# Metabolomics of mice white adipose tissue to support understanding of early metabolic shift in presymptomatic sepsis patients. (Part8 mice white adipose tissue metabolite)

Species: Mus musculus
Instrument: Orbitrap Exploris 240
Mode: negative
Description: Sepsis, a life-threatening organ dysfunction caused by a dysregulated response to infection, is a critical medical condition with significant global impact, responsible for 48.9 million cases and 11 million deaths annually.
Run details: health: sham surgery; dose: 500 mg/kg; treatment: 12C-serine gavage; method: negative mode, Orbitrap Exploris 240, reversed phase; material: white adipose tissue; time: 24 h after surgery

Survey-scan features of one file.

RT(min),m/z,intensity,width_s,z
6.27,165.844,9.7e4,47,-
6.27,283.856,9.2e4,21,-
6.27,101.934,7.5e4,4,-
6.27,134.895,7.4e4,2,-
6.27,159.897,7.2e4,40,-
6.27,163.897,6.5e4,4,-
6.27,142.914,5.6e4,3,-
6.27,269.877,5.0e4,12,-
6.27,191.861,4.3e4,5,-
6.27,210.879,4.0e4,19,-
6.27,281.902,3.9e4,15,-
6.27,157.863,3.9e4,28,-
6.27,130.937,3.6e4,4,-
6.27,232.859,3.4e4,66,-
6.27,269.838,2.9e4,33,-
6.28,230.843,8.8e4,91,-
6.30,302.913,1.1e5,4,-
6.30,324.920,8.3e4,4,-
6.30,304.910,7.2e4,5,-
6.30,292.884,7.0e4,3,-
6.30,295.880,6.9e4,6,-
6.30,314.891,6.3e4,4,-
6.30,294.881,5.2e4,6,-
6.30,309.947,4.6e4,3,-
6.30,369.901,4.5e4,3,-
6.30,316.888,3.2e4,3,-
6.31,387.959,5.7e4,3,-
6.31,379.930,4.5e4,4,-
6.33,212.882,4.8e4,28,-
6.33,218.868,3.1e4,12,-
6.34,195.855,3.2e4,57,-
6.35,172.830,1.0e5,80,-
6.35,165.019,6.9e4,6,-
6.36,141.868,6.4e4,68,-
6.36,265.877,4.6e4,70,-
6.36,121.029,3.4e4,6,-
6.37,178.904,3.8e4,108,-
6.39,168.875,3.2e4,53,-
6.40,93.909,3.2e4,61,-
6.41,242.852,6.3e4,62,-
6.41,174.829,4.5e4,43,-
6.41,216.870,3.5e4,62,-
6.42,235.858,9.4e4,70,-
6.42,209.923,3.6e4,11,-
6.45,213.873,1.1e5,68,-
6.45,184.856,4.9e4,15,-
6.45,205.883,3.5e4,22,-
6.45,186.904,3.2e4,4,-
6.45,218.817,2.9e4,12,-
6.46,228.846,1.3e5,63,-
6.46,185.875,6.9e4,57,-
6.46,150.876,6.0e4,74,-
6.47,213.964,1.3e5,4,-
6.48,176.979,3.5e4,60,-
6.49,269.975,6.3e4,5,-
6.49,178.865,2.9e4,78,-
6.51,271.166,6.0e4,3,-
6.53,133.907,9.0e4,22,-
6.53,223.902,7.6e4,23,-
6.53,257.049,5.1e4,3,-
6.53,99.926,2.8e4,3,-
6.53,261.900,2.8e4,11,-
6.56,102.934,5.8e4,42,-
6.56,134.875,4.3e4,51,-
6.56,228.908,3.1e4,10,-
6.57,214.867,5.3e4,64,-
6.57,556.719,5.2e4,17,-
6.57,289.895,4.2e4,11,-
6.58,298.835,4.8e4,37,-
6.59,155.897,5.2e4,59,-
6.59,293.897,2.9e4,6,-
6.59,299.825,2.9e4,85,-
6.60,303.926,3.8e4,7,-
6.62,157.899,1.3e5,80,-
6.62,199.887,6.5e4,56,-
6.62,193.857,4.5e4,43,-
6.62,154.974,4.4e4,55,-
6.62,517.779,2.9e4,51,-
6.64,724.703,3.6e4,12,-
6.66,159.066,3.5e4,3,-
6.67,178.880,1.2e5,7,-
6.67,180.879,4.0e4,13,-
6.67,220.814,2.8e4,7,-
6.68,159.869,6.5e4,47,-
6.69,191.843,4.3e4,47,-
6.69,124.886,2.7e4,54,-
6.73,151.884,7.3e4,49,-
6.74,341.935,1.4e5,7,1
6.74,225.008,1.2e5,7,-
6.74,367.883,4.4e4,5,-
6.74,187.842,4.3e4,26,-
6.74,312.982,3.7e4,6,-
6.76,207.012,7.0e4,3,-
6.77,261.864,3.7e4,25,-
6.78,318.798,7.9e4,57,-
6.78,377.912,5.6e4,3,-
6.78,310.857,5.5e4,77,-
6.78,195.837,3.3e4,15,-
6.78,180.905,2.8e4,53,-
6.78,271.835,2.8e4,32,-
